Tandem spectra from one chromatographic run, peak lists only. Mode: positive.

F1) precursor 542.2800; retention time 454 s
326.147 999
217.111 806
533.093 326
530.154 180
524.355 171
534.357 159
409.309 120
308.307 111
467.270 103
422.422 81

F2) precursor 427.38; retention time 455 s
268.941 999
287.196 493
128.860 333
390.978 215
369.661 162
409.107 137
251.305 112
421.679 101
389.971 99
363.886 62

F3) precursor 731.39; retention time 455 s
557.356 999
567.260 703
585.057 618
548.891 248
713.420 196
454.208 181
544.669 149
431.453 132
642.123 118
593.789 109

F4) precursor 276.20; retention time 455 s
234.917 999
258.165 201
259.191 117
254.806 88
199.192 78
231.282 75
245.229 71
204.898 67
233.945 48
240.906 46

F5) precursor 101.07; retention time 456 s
58.958 999
82.966 452
54.969 194
73.041 126
74.059 104
57.000 31

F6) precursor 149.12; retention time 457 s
72.921 999
121.027 720
130.941 629
103.857 357
136.866 159
107.017 137
105.872 126
104.874 92
140.146 91
132.099 76

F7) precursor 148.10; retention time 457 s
119.833 999
130.066 527
71.995 354
107.020 329
136.890 267
105.986 202
120.884 85
77.083 25

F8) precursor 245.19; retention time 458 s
85.990 999
199.082 296
227.177 121
131.930 110
187.055 73
203.896 29

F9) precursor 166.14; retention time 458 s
148.993 999
119.983 476
124.886 340
147.875 335
125.975 262
123.907 232
154.078 101
73.036 84
110.094 73
103.952 67

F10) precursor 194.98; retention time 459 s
153.883 999
134.989 201
177.003 126
88.871 49
153.093 45
138.089 44
149.117 40
133.097 30
178.058 25
166.165 25

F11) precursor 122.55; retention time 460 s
105.014 999
94.051 859
78.994 839
80.981 792
76.893 752
100.900 699
71.918 564
80.040 353
76.083 81

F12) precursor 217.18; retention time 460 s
144.035 999
199.028 442
174.030 399
170.915 332
127.164 311
173.043 292
207.989 259
175.886 212
155.017 162
178.002 99

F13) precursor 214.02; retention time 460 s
172.847 999
196.156 542
158.030 258
197.067 170
171.015 142
170.138 126
88.033 112
195.171 110
172.195 110
199.001 93

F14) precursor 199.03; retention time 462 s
82.961 999
96.924 984
181.060 665
121.069 606
106.958 577
157.949 484
80.902 480
92.967 451
68.947 406
94.903 367

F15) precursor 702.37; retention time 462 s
474.177 999
456.227 478
438.425 227
684.267 217
692.812 80
473.662 72
685.540 58
284.034 51
428.141 46
571.309 39

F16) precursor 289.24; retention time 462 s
270.999 999
198.869 601
247.899 341
271.980 219
144.977 201
253.037 200
242.976 189
229.080 175
204.068 137
239.072 124

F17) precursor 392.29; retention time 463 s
148.940 999
149.879 588
280.020 252
166.945 178
278.948 95
167.959 77
260.715 66
374.210 59
307.929 53
277.043 37

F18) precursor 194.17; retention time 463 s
152.905 999
134.991 220
166.032 153
177.063 52
151.965 51
99.906 51
57.916 47
159.191 37
176.035 37
149.009 36

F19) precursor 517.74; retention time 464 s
499.137 999
451.082 959
485.447 805
472.750 739
471.089 691
500.488 667
434.276 579
508.388 437
410.221 342
497.113 337

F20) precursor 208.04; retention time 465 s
166.919 999
148.951 542
184.932 215
177.989 157
166.075 146
191.052 124
165.106 100
132.064 87
107.074 48
119.951 47

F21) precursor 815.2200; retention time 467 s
805.767 999
797.391 616
807.473 569
754.012 482
683.502 456
579.253 398
699.980 360
440.397 281
769.580 257
719.453 187

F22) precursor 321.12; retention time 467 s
156.021 999
260.975 951
285.002 897
302.896 502
275.025 297
270.270 221
279.726 193
271.046 178
232.021 175
236.002 138

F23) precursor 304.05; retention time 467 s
287.158 999
262.849 420
286.139 290
285.160 233
269.063 181
280.727 163
257.148 136
183.134 128
248.165 121
295.731 118

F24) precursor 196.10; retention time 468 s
161.027 999
154.885 674
178.945 452
177.991 316
153.862 153
133.139 125
139.015 90
138.075 69
134.876 68
149.889 60

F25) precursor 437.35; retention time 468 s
391.976 999
391.042 218
418.783 106
347.697 56
237.087 53
419.765 39
279.775 39
308.156 36
428.894 28
431.523 27

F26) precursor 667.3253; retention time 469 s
578.248 999
544.306 806
577.078 751
562.056 603
559.154 573
560.162 426
649.264 323
534.231 265
631.176 258
584.854 183

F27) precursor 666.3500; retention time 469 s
577.252 999
559.218 381
549.250 125
648.108 96
644.512 91
444.909 78
635.052 62
551.955 58
657.847 53
620.720 53

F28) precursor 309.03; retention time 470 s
262.883 999
267.866 799
291.365 324
290.107 293
297.327 137
259.856 129
293.362 123
199.158 108
245.117 95
179.976 75

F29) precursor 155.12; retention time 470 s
136.959 999
73.022 807
95.061 314
109.042 311
133.880 238
126.969 177
112.953 107
143.061 101
110.909 93
137.885 79

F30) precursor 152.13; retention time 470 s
134.968 999
110.948 387
107.895 284
134.099 238
124.098 225
109.926 177
90.004 131
124.858 82
106.947 47
94.996 36

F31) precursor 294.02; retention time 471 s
252.875 999
276.069 223
277.071 188
237.247 183
273.232 140
258.057 134
262.765 111
248.197 107
205.095 94
132.092 82

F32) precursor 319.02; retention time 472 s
277.828 999
300.140 929
301.053 693
294.853 259
185.121 233
273.077 211
282.198 189
291.361 127
261.288 122
310.285 122

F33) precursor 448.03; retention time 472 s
429.131 999
429.863 520
411.841 448
438.158 395
392.311 341
342.174 325
439.007 294
395.257 283
380.802 279
341.317 259

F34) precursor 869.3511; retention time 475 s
750.254 999
732.205 338
850.926 219
851.483 161
621.239 155
488.256 131
833.471 127
842.454 113
550.098 105
520.238 88

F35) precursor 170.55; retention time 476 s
88.931 999
152.118 225
71.896 110
152.981 96
129.008 33
109.880 26
143.139 23
111.861 21

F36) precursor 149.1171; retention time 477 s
72.955 999
116.931 676
130.904 590

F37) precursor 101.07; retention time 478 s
59.956 999
82.888 394
83.983 150
73.061 146
72.101 31

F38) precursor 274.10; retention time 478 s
232.924 999
196.165 365
255.808 293
256.317 276
255.177 163
239.182 157
177.218 154
265.311 145
200.036 135
201.107 135

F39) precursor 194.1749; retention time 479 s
153.866 999
176.981 117
133.024 101
138.059 76
88.998 61
162.867 46
152.966 30
150.975 30
137.092 21
166.877 21

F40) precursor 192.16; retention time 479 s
150.810 999
174.218 591
118.917 586
149.926 406
149.157 260
163.936 120
145.883 105
175.028 95
147.036 76
156.094 70

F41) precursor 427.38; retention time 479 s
268.918 999
287.060 796
280.097 409
409.142 382
295.098 381
128.949 330
397.028 136
315.345 124
300.991 117
410.348 117

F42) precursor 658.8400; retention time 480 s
341.176 999
622.841 236
640.750 236
428.288 180
555.077 153
641.285 134
584.203 110
415.083 108
435.717 108
523.051 103

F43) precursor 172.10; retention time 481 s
125.873 999
88.879 803
89.973 372
153.949 280
129.942 205
155.114 177
71.898 86
115.927 62
145.190 56
88.016 46

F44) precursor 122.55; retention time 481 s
104.953 999
79.022 661
93.983 411
95.056 352
80.912 340
80.063 221
90.116 141
115.052 57
104.042 53

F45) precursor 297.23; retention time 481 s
279.172 999
149.141 790
255.851 452
284.901 338
261.072 128
255.005 125
166.814 112
160.806 89
251.055 78
265.028 75

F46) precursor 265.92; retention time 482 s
225.009 999
198.039 910
248.024 732
247.260 471
223.064 368
219.202 350
194.994 296
220.115 259
229.843 230
125.057 221

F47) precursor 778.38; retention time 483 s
631.274 999
613.389 424
757.698 406
730.321 282
540.430 251
742.174 188
419.286 187
760.220 152
731.430 111
395.205 102

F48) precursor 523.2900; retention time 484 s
514.791 999
514.167 844
457.761 481
374.195 378
215.126 302
449.420 250
515.400 231
440.257 224
243.208 219
486.904 213

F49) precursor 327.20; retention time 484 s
132.915 999
177.004 401
239.152 217
220.945 187
283.048 166
309.184 142
265.166 24
194.974 21

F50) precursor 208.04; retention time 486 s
166.901 999
190.936 968
190.135 950
148.982 262
179.996 225
187.021 223
164.145 150
184.784 145
162.126 131
150.030 71

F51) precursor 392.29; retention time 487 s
148.927 999
149.973 574
166.889 281
279.951 259
261.036 135
278.947 129
167.969 91
308.038 77
261.812 66
347.118 60

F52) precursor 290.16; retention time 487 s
124.926 999
255.086 399
203.887 313
273.145 303
271.742 294
248.957 221
243.937 214
223.031 213
186.947 193
254.295 183

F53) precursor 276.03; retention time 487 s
234.757 999
233.990 347
259.009 278
257.991 243
230.005 238
239.999 214
215.930 167
233.254 161
241.104 150
243.879 140

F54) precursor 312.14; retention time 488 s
266.040 999
294.110 332
248.047 200
202.999 101
193.155 64
295.097 53
175.161 51
276.055 45
271.002 35
230.219 35

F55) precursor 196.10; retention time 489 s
154.903 999
160.910 512
178.089 434
179.178 296
94.993 122
153.848 121
83.923 105
89.032 98
187.145 86
175.030 78

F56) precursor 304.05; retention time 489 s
262.954 999
280.741 631
286.013 580
286.973 472
276.186 274
268.189 267
228.930 183
187.020 159
156.137 130
188.974 119

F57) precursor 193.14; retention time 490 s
151.836 999
116.988 387
175.088 200
58.912 52
135.098 41
169.943 25

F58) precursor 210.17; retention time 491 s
193.092 999
168.887 224
191.924 150
173.804 121
165.213 82
148.080 63
194.047 52
167.958 50
127.063 32
186.783 29

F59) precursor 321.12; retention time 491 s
260.966 999
156.076 457
278.797 292
303.039 244
299.309 229
285.010 227
149.130 210
275.018 163
233.068 126
235.808 103

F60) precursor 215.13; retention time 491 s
196.998 999
173.923 735
94.975 233
179.091 202
196.167 154
194.811 147
169.015 130
183.198 122
160.981 117
198.004 107

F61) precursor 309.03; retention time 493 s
262.954 999
267.843 703
291.178 590
272.706 185
299.897 172
291.810 117
290.152 110
208.151 86
267.158 84
258.880 62

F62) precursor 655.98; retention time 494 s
638.259 999
637.192 463
499.392 240
623.451 218
624.480 194
639.315 184
643.718 180
562.856 167
481.763 151
573.981 142

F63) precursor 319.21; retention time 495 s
171.058 999
277.887 552
301.078 260
301.879 204
129.007 122
276.999 119
230.053 88
201.128 88
272.984 84
287.074 57

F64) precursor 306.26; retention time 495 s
288.961 999
269.736 418
216.812 162
144.850 132
269.140 70
288.055 47
216.079 43
270.973 39
299.932 34
252.994 29

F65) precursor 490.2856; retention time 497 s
472.264 999
454.136 830
341.167 497
358.985 243
320.204 210
233.091 84
432.232 77
480.567 52
212.077 51
301.888 51

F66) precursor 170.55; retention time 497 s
88.960 999
71.970 163
152.153 91
153.109 77
142.105 43
110.148 36
128.048 34
160.900 25
134.901 22

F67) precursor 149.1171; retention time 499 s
72.880 999
130.972 453
116.956 184
121.018 30

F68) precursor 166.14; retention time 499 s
119.993 999
149.000 885
124.063 139
148.007 121
124.911 109
138.071 53
107.089 38
83.962 26
109.863 22
133.998 21

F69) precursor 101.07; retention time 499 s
82.998 999
72.995 296
92.116 38
88.917 23

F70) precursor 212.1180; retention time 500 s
119.005 999
195.066 880
93.924 855
170.103 44

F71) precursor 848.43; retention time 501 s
743.230 999
725.199 410
630.137 249
501.431 177
830.362 143
726.449 108
612.464 101
528.043 92
708.681 72
812.309 69

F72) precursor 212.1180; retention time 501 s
118.916 999
93.931 859
195.058 832
196.053 571
119.944 282
94.980 252
166.890 83
170.109 44
171.922 22

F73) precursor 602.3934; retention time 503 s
593.443 999
590.302 581
557.383 369
584.400 303
516.058 266
402.358 254
456.053 195
512.872 190
585.022 189
448.060 174

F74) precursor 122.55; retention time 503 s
94.903 999
93.895 928
104.897 596
110.984 374
102.036 308
69.030 161
112.994 99
93.114 97
57.043 83
82.033 75

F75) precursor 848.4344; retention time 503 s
726.350 999
744.292 631
798.296 604
699.357 460
833.130 306
743.560 269
744.967 251
780.642 232
802.637 230
774.380 229

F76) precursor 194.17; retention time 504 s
134.944 999
117.947 464
151.893 342
99.987 317
170.993 300
176.932 240
166.133 217
176.085 197
138.020 146
117.048 127

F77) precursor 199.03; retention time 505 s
157.965 999
83.029 845
96.971 827
121.018 538
106.929 533
92.940 437
94.954 410
111.045 404
81.003 387
99.958 362

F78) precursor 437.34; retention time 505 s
391.958 999
390.860 237
418.836 124
430.752 71
428.712 68
420.194 60
318.881 51
375.108 40
212.113 36
395.994 33

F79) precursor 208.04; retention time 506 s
190.004 999
166.826 498
187.990 197
185.009 143
199.098 124
148.981 116
163.056 114
180.214 88
70.037 83
191.033 77

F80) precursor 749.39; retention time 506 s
660.170 999
642.398 842
731.420 645
700.752 575
709.542 571
705.340 527
435.957 526
513.479 511
615.078 507
700.211 468

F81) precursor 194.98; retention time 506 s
153.876 999
135.064 160
177.007 97
162.982 78
133.009 70
137.953 60
152.951 42
165.975 40
151.965 30
58.026 23

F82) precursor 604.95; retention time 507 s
586.045 999
587.150 768
445.138 360
572.924 343
582.520 326
416.157 311
505.134 276
487.012 263
596.247 259
516.473 249

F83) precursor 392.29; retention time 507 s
148.925 999
149.968 574
280.023 341
278.952 207
166.922 125
167.930 119
261.872 94
260.835 72
374.163 60
383.802 33

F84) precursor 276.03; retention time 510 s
258.093 999
234.888 976
259.060 624
257.086 427
207.238 248
241.066 230
239.874 187
223.106 149
245.114 118
174.194 102

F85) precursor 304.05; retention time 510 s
170.928 999
171.951 971
262.917 882
286.056 513
286.870 357
133.066 264
285.255 253
143.993 195
259.136 174
269.280 166

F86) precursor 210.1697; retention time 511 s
193.047 999
182.068 251
168.874 125
194.157 106
192.032 100
154.151 96
195.116 80
167.163 42
186.894 36
147.880 24

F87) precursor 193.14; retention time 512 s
151.823 999
116.937 530
174.994 136
135.035 52
169.886 34

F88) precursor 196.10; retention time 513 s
154.875 999
177.983 555
179.036 378
160.886 341
149.904 291
153.915 190
150.891 177
153.049 111
83.890 109
81.023 104

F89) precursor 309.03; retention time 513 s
267.862 999
291.193 565
262.863 512
290.231 349
272.854 253
303.032 160
292.114 139
266.859 107
264.175 105
285.948 87

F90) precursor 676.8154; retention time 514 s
611.153 999
575.653 415
583.246 233
666.786 169
659.718 158
498.362 116
658.404 109
667.820 105
545.488 100
647.442 97

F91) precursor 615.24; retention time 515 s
377.155 999
597.130 910
434.215 830
386.216 787
259.208 314
349.023 263
592.417 244
605.611 203
508.317 175
442.154 162

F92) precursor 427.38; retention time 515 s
268.953 999
287.011 402
391.068 160
409.286 135
128.837 104
418.316 100
251.121 75
364.212 65
410.273 64
355.006 63

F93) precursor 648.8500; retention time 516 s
639.691 999
269.178 785
558.847 490
560.428 453
630.771 393
270.244 385
548.711 378
553.309 360
556.132 359
509.146 341

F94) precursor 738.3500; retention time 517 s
677.358 999
720.038 886
664.397 534
689.715 491
718.393 435
480.689 390
516.297 386
511.397 363
318.088 361
607.163 348

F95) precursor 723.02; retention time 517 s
681.182 999
705.386 968
666.385 879
541.227 821
642.029 668
572.660 551
558.087 536
657.312 468
629.183 441
706.361 361

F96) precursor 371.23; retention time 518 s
132.974 999
177.119 708
327.256 400
283.152 375
220.908 263
265.103 246
240.082 190
352.987 116
128.873 113
258.834 112

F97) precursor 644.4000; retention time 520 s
328.077 999
626.336 252
441.064 244
317.239 236
239.070 203
388.348 131
635.582 110
257.038 110
267.828 106
498.264 104

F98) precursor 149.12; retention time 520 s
130.986 999
117.001 484
58.922 103
121.148 78
106.954 34
118.094 29

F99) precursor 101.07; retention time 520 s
58.996 999
83.017 491
73.017 310
54.949 116
73.917 26

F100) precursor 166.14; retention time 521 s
148.935 999
119.993 284
148.005 224
124.090 200
125.057 178
126.082 109
153.891 80
72.909 72
134.874 49
155.002 26

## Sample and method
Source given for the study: sea water
Mass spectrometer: TSQ Vantage (Thermo Scientific)
Sample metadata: method: reverse phase LC, TSQ Vantage SRM, ESI; setting: coastal bay, surface water; material: surface seawater
Study: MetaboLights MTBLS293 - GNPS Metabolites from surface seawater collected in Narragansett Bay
